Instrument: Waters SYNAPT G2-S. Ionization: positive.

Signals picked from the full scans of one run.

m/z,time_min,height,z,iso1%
833.228,3.93,2.6e2,-,-
612.184,3.93,2.0e2,-,-
800.252,3.93,1.7e2,-,-
801.235,3.93,1.4e2,-,-
418.243,3.93,1.3e2,-,-
360.957,3.95,1.6e2,-,-
160.900,3.95,1.5e2,-,-
570.596,3.95,1.5e2,-,-
376.356,3.95,1.3e2,-,-
658.504,3.95,1.3e2,-,-
149.024,3.97,3.2e2,-,-
240.987,3.99,2.7e2,-,-
320.293,3.99,1.5e2,-,-
230.139,4.00,3.8e2,-,-
170.081,4.00,2.7e2,-,-
335.340,4.00,2.3e2,-,-
388.391,4.00,2.2e2,-,-
836.231,4.00,1.6e2,-,-
195.121,4.02,2.0e2,-,-
612.176,4.02,1.4e2,-,-
761.216,4.04,3.9e2,-,-
174.089,4.04,2.2e2,-,-
187.124,4.04,1.7e2,-,-
100.076,4.04,1.6e2,-,-
752.236,4.07,4.3e2,-,-
165.113,4.07,3.3e2,-,-
156.065,4.07,3.2e2,-,-
338.966,4.07,2.9e2,-,-
194.153,4.07,2.3e2,-,-
125.026,4.07,2.1e2,-,-
593.440,4.07,1.6e2,-,-
273.169,4.07,1.6e2,-,-
112.896,4.07,1.6e2,-,-
125.070,4.07,1.4e2,-,-
834.229,4.08,4.3e2,-,-
104.992,4.08,3.7e2,-,-
262.980,4.08,3.5e2,-,-
126.054,4.08,2.3e2,-,-
694.179,4.08,1.9e2,-,-
570.455,4.08,1.4e2,-,-
801.247,4.08,1.3e2,-,-
760.220,4.10,4.8e2,-,-
171.148,4.10,4.6e2,-,-
799.244,4.10,3.4e2,-,-
294.172,4.10,1.4e2,-,-
322.989,4.10,1.3e2,-,-
129.102,4.14,2.5e2,-,-
344.982,4.14,2.4e2,-,-
125.106,4.14,1.6e2,-,-
101.008,4.14,1.3e2,-,-
610.185,4.15,2.9e2,-,-
240.985,4.17,3.1e2,-,-
217.104,4.17,2.8e2,-,-
688.198,4.17,2.0e2,-,-
269.302,4.17,1.8e2,-,-
132.021,4.19,3.5e2,-,-
148.096,4.19,3.4e2,-,-
133.075,4.19,3.1e2,-,-
194.116,4.19,2.8e2,-,-
799.252,4.19,2.4e2,-,-
312.190,4.19,2.0e2,-,-
173.078,4.19,1.8e2,-,-
102.968,4.19,1.8e2,-,-
213.114,4.19,1.7e2,-,-
835.239,4.20,2.5e2,-,-
413.261,4.20,2.4e2,-,-
273.164,4.20,1.4e2,-,-
220.117,4.22,4.4e2,-,-
423.195,4.22,1.6e2,-,-
116.986,4.22,1.3e2,-,-
711.212,4.24,2.4e2,-,-
112.112,4.24,2.0e2,-,-
348.324,4.26,4.5e2,-,-
109.076,4.26,3.7e2,-,-
233.080,4.27,2.3e2,-,-
350.894,4.29,3.2e2,-,-
351.099,4.29,2.3e2,-,-
439.171,4.29,2.3e2,-,-
139.914,4.29,1.9e2,-,-
112.896,4.29,1.8e2,-,-
212.852,4.31,4.3e2,-,-
296.928,4.31,3.7e2,-,-
280.949,4.31,2.4e2,-,-
841.663,4.31,1.4e2,-,-
779.147,4.34,4.5e2,-,-
781.144,4.34,2.7e2,-,-
706.127,4.34,2.0e2,-,-
332.812,4.34,1.7e2,-,-
437.207,4.34,1.5e2,-,-
129.138,4.35,3.4e2,-,-
684.192,4.37,3.7e2,-,-
360.957,4.37,3.5e2,-,-
835.230,4.37,1.8e2,-,-
759.231,4.37,1.6e2,-,-
148.097,4.39,3.6e2,-,-
801.241,4.39,2.4e2,-,-
165.113,4.39,2.3e2,-,-
752.230,4.40,3.9e2,-,-
799.244,4.40,3.3e2,-,-
265.111,4.40,2.9e2,-,-
346.308,4.40,2.6e2,-,-
570.593,4.40,1.5e2,-,-
125.026,4.44,2.1e2,-,-
180.978,4.44,1.5e2,-,-
199.192,4.44,1.5e2,-,-
194.152,4.46,2.8e2,-,-
149.023,4.46,2.3e2,-,-
800.246,4.46,2.3e2,-,-
760.203,4.46,1.8e2,-,-
189.113,4.46,1.5e2,-,-
170.080,4.47,3.1e2,-,-
226.179,4.47,2.3e2,-,-
273.166,4.47,2.0e2,-,-
687.196,4.47,1.9e2,-,-
100.075,4.47,1.7e2,-,-
711.201,4.47,1.5e2,-,-
344.984,4.47,1.5e2,-,-
165.054,4.47,1.4e2,-,-
262.979,4.49,4.0e2,-,-
183.193,4.49,1.5e2,-,-
413.262,4.49,1.5e2,-,-
335.342,4.49,1.3e2,-,-
194.116,4.51,3.2e2,-,-
214.953,4.51,2.0e2,-,-
125.106,4.51,1.6e2,-,-
751.240,4.52,4.2e2,-,-
751.219,4.54,4.2e2,-,-
241.271,4.54,2.8e2,-,-
258.278,4.54,2.4e2,-,-
392.242,4.54,1.7e2,-,-
271.164,4.54,1.6e2,-,-
209.152,4.54,1.5e2,-,-
104.992,4.56,3.5e2,-,-
114.091,4.56,2.1e2,-,-
175.132,4.56,1.9e2,-,-
338.967,4.58,4.0e2,-,-
306.309,4.58,3.7e2,-,-
240.987,4.58,2.4e2,-,-
686.207,4.58,2.2e2,-,-
143.030,4.58,2.0e2,-,-
174.089,4.58,1.5e2,-,-
159.007,4.60,4.4e2,-,-
158.995,4.60,3.3e2,-,-
711.208,4.60,2.6e2,-,-
280.096,4.60,1.9e2,-,-
209.173,4.60,1.8e2,-,-
836.239,4.60,1.7e2,-,-
156.065,4.62,3.2e2,-,-
188.175,4.62,3.0e2,-,-
160.902,4.62,1.6e2,-,-
312.193,4.62,1.3e2,-,-
229.154,4.64,2.8e2,-,-
126.055,4.64,2.6e2,-,-
129.102,4.64,2.2e2,-,-
269.303,4.64,1.6e2,-,-
551.629,4.64,1.4e2,-,-
226.106,4.67,2.3e2,-,-
273.169,4.67,1.3e2,-,-
761.216,4.69,3.1e2,-,-
299.108,4.69,1.3e2,-,-
142.034,4.71,2.0e2,-,-
800.251,4.71,1.6e2,-,-
288.982,4.72,4.5e2,-,-
326.380,4.72,1.7e2,-,-
108.011,4.74,4.7e2,-,-
247.166,4.74,3.2e2,-,-
332.956,4.74,3.1e2,-,-
185.959,4.74,2.3e2,-,-
125.070,4.74,2.0e2,-,-
309.163,4.74,1.9e2,-,-
283.172,4.74,1.6e2,-,-
213.113,4.74,1.4e2,-,-
760.224,4.76,3.7e2,-,-
148.087,4.76,2.7e2,-,-
687.199,4.76,2.5e2,-,-
234.180,4.76,2.2e2,-,-
201.933,4.76,2.2e2,-,-
294.173,4.76,1.9e2,-,-
125.107,4.76,1.8e2,-,-
834.252,4.76,1.6e2,-,-
354.282,4.78,3.5e2,-,-
241.153,4.78,1.9e2,-,-
146.165,4.78,1.9e2,-,-
399.249,4.78,1.9e2,-,-
230.247,4.79,2.1e2,-,-
800.238,4.79,1.3e2,-,-
832.226,4.81,2.9e2,-,-
112.112,4.87,2.0e2,-,-
329.007,4.89,4.4e2,-,-
302.973,4.89,4.2e2,-,-
321.091,4.89,2.3e2,-,-
164.930,4.91,4.7e2,-,-
493.011,4.91,3.6e2,-,-
365.132,4.91,2.4e2,-,-
389.007,4.91,1.6e2,-,-
421.229,4.91,1.3e2,-,-
164.995,4.92,3.9e2,-,-
335.125,4.92,3.8e2,-,-
554.941,4.92,3.7e2,-,-
550.625,4.92,3.2e2,-,-
173.078,4.92,2.7e2,-,-
180.978,4.92,2.3e2,-,-
610.189,4.92,1.9e2,-,-
278.954,4.92,1.6e2,-,-
360.957,4.94,4.1e2,-,-
220.971,4.94,3.0e2,-,-
129.139,4.94,2.4e2,-,-
420.969,4.96,2.1e2,-,-
159.008,4.96,2.1e2,-,-
335.339,4.96,1.5e2,-,-
165.114,4.98,3.7e2,-,-
256.964,4.98,3.7e2,-,-
685.190,4.98,1.5e2,-,-
181.170,5.01,1.7e2,-,-
799.245,5.03,2.3e2,-,-
103.075,5.03,2.1e2,-,-
693.177,5.04,2.2e2,1,63
516.537,5.04,1.6e2,-,-
149.025,5.06,2.9e2,-,-
188.175,5.06,2.7e2,-,-
258.278,5.06,2.4e2,-,-
213.112,5.06,1.5e2,-,-
230.247,5.10,2.1e2,-,-
376.355,5.11,1.4e2,-,-
429.238,5.11,1.4e2,-,-
298.148,5.14,4.2e2,-,-
373.272,5.16,3.4e2,-,-
800.242,5.16,1.9e2,-,-
836.238,5.16,1.6e2,-,-
241.155,5.18,2.2e2,-,-
189.114,5.18,1.8e2,-,-
240.232,5.18,1.4e2,-,-
271.167,5.19,1.5e2,-,-
148.086,5.19,1.4e2,-,-
112.896,5.19,1.3e2,-,-
761.213,5.21,3.2e2,-,-
171.148,5.23,3.9e2,-,-
423.199,5.23,1.6e2,-,-
148.086,5.23,1.4e2,-,-
359.242,5.23,1.4e2,-,-
275.107,5.24,1.8e2,-,-
241.272,5.28,2.5e2,-,-
213.113,5.28,1.8e2,-,-
834.227,5.30,3.6e2,-,-
194.154,5.30,3.3e2,-,-
254.102,5.30,1.7e2,-,-
526.432,5.30,1.4e2,-,-
116.987,5.30,1.4e2,-,-
212.236,5.31,4.4e2,-,-
487.505,5.31,4.2e2,-,-
169.133,5.31,3.8e2,-,-
280.096,5.31,2.5e2,-,-
260.207,5.31,2.5e2,-,-
762.212,5.31,2.4e2,1,41
392.247,5.31,2.1e2,-,-
752.242,5.31,2.1e2,-,-
833.248,5.33,4.1e2,-,-
240.121,5.33,4.0e2,-,-
199.179,5.33,2.9e2,-,-
175.133,5.33,2.8e2,-,-
299.111,5.33,2.3e2,-,-
160.900,5.33,2.0e2,-,-
262.979,5.33,1.9e2,-,-
312.194,5.33,1.4e2,-,-
111.092,5.35,4.8e2,-,-
687.199,5.35,2.6e2,-,-
460.477,5.35,2.0e2,-,-
199.191,5.35,1.8e2,-,-
173.080,5.35,1.5e2,-,-
422.470,5.35,1.4e2,-,-
245.160,5.36,4.1e2,-,-
125.071,5.36,1.9e2,-,-
318.278,5.36,1.4e2,-,-
761.218,5.38,3.2e2,-,-
275.108,5.38,1.4e2,-,-
226.179,5.41,2.7e2,-,-
413.268,5.41,2.0e2,-,-
693.172,5.41,1.7e2,-,-
215.125,5.41,1.4e2,-,-
165.063,5.43,3.8e2,-,-
663.449,5.43,1.6e2,-,-
835.246,5.44,2.2e2,-,-
149.023,5.44,2.0e2,-,-
611.184,5.44,1.7e2,-,-
354.284,5.46,4.0e2,-,-
760.230,5.46,3.8e2,-,-
139.123,5.46,2.5e2,-,-
156.149,5.46,2.4e2,-,-
388.392,5.46,2.3e2,-,-
209.153,5.46,1.7e2,-,-
198.160,5.46,1.6e2,-,-
711.218,5.48,2.2e2,-,-
154.086,5.48,1.7e2,-,-
335.341,5.48,1.6e2,-,-
183.193,5.48,1.5e2,-,-
129.139,5.48,1.5e2,-,-
570.454,5.48,1.4e2,-,-
240.231,5.48,1.3e2,-,-
610.177,5.50,2.0e2,-,-
310.200,5.50,1.6e2,-,-
309.216,5.50,1.3e2,-,-
752.234,5.51,3.6e2,1,40
348.325,5.53,3.7e2,-,-
693.181,5.53,2.7e2,-,-
230.248,5.53,2.1e2,-,-
133.064,5.53,2.0e2,-,-
275.106,5.53,1.9e2,-,-
170.128,5.55,4.1e2,-,-
209.172,5.55,1.4e2,-,-
230.138,5.56,4.1e2,-,-
241.154,5.56,3.3e2,-,-
281.089,5.56,1.8e2,-,-
267.133,5.56,1.6e2,-,-
231.123,5.58,2.1e2,-,-
162.113,5.58,1.8e2,-,-
207.124,5.58,1.5e2,-,-
258.278,5.60,3.3e2,-,-
423.197,5.60,2.2e2,-,-
359.123,5.60,2.1e2,-,-
299.108,5.60,1.9e2,-,-
687.194,5.60,1.8e2,-,-
611.187,5.60,1.8e2,-,-
125.025,5.60,1.3e2,-,-
294.176,5.60,1.3e2,-,-
612.182,5.62,2.2e2,-,-
320.294,5.62,1.9e2,-,-
173.080,5.63,2.1e2,-,-
194.156,5.63,1.5e2,-,-
693.174,5.63,1.5e2,-,-
199.181,5.63,1.5e2,-,-
212.093,5.63,1.4e2,-,-
215.138,5.65,3.8e2,-,-
241.270,5.65,2.8e2,-,-
299.112,5.65,2.5e2,-,-
190.119,5.65,1.8e2,-,-
281.051,5.71,2.1e2,-,-
516.540,5.71,1.5e2,-,-
715.165,5.71,1.4e2,-,-
614.481,5.71,1.4e2,-,-
610.182,5.73,3.1e2,-,-
230.247,5.75,2.2e2,-,-
273.167,5.75,2.0e2,-,-
231.123,5.75,1.4e2,-,-
209.155,5.76,3.1e2,-,-
835.236,5.76,3.0e2,-,-
150.112,5.76,1.5e2,-,-
359.239,5.78,2.4e2,-,-
187.127,5.78,2.2e2,-,-
176.875,5.78,1.5e2,-,-
247.166,5.80,2.9e2,-,-
834.227,5.82,3.6e2,-,-
175.132,5.82,2.3e2,-,-
711.211,5.83,2.1e2,1,32
230.141,5.83,2.0e2,-,-
362.362,5.83,1.9e2,-,-
299.108,5.83,1.7e2,-,-
294.171,5.83,1.5e2,-,-
687.202,5.85,2.3e2,-,-
195.122,5.85,2.0e2,-,-
399.250,5.85,1.9e2,-,-
224.090,5.85,1.4e2,-,-
100.075,5.85,1.4e2,-,-
114.066,5.87,2.8e2,-,-
199.180,5.87,2.2e2,-,-
375.213,5.87,1.8e2,-,-
688.192,5.87,1.4e2,-,-
209.173,5.87,1.3e2,-,-
130.086,5.88,1.9e2,-,-
835.225,5.88,1.6e2,1,74
459.472,5.95,3.9e2,-,-
724.333,5.95,1.8e2,-,-
799.242,5.95,1.8e2,-,-
536.162,5.95,1.3e2,-,-
693.175,5.96,3.2e2,-,-
150.112,5.96,2.3e2,-,-
447.089,5.96,1.9e2,-,-
125.107,5.96,1.6e2,-,-
169.133,5.98,3.7e2,-,-
833.224,5.98,3.1e2,-,-
686.193,6.00,4.9e2,-,-
267.132,6.00,1.5e2,-,-
240.232,6.00,1.5e2,-,-
209.154,6.00,1.4e2,-,-
800.242,6.02,2.0e2,-,-
294.170,6.02,1.4e2,-,-
694.176,6.03,1.3e2,-,-
273.165,6.03,1.3e2,-,-
188.175,6.05,2.5e2,-,-
103.075,6.05,2.2e2,-,-
187.125,6.05,2.2e2,-,-
836.225,6.05,1.9e2,-,-
388.395,6.05,1.6e2,-,-
209.171,6.05,1.3e2,-,-
129.102,6.07,3.0e2,-,-
124.024,6.07,2.6e2,-,-
247.163,6.07,2.3e2,-,-
745.266,6.07,1.5e2,-,-
332.957,6.07,1.3e2,-,-
685.205,6.08,4.7e2,-,-
326.376,6.08,3.3e2,-,-
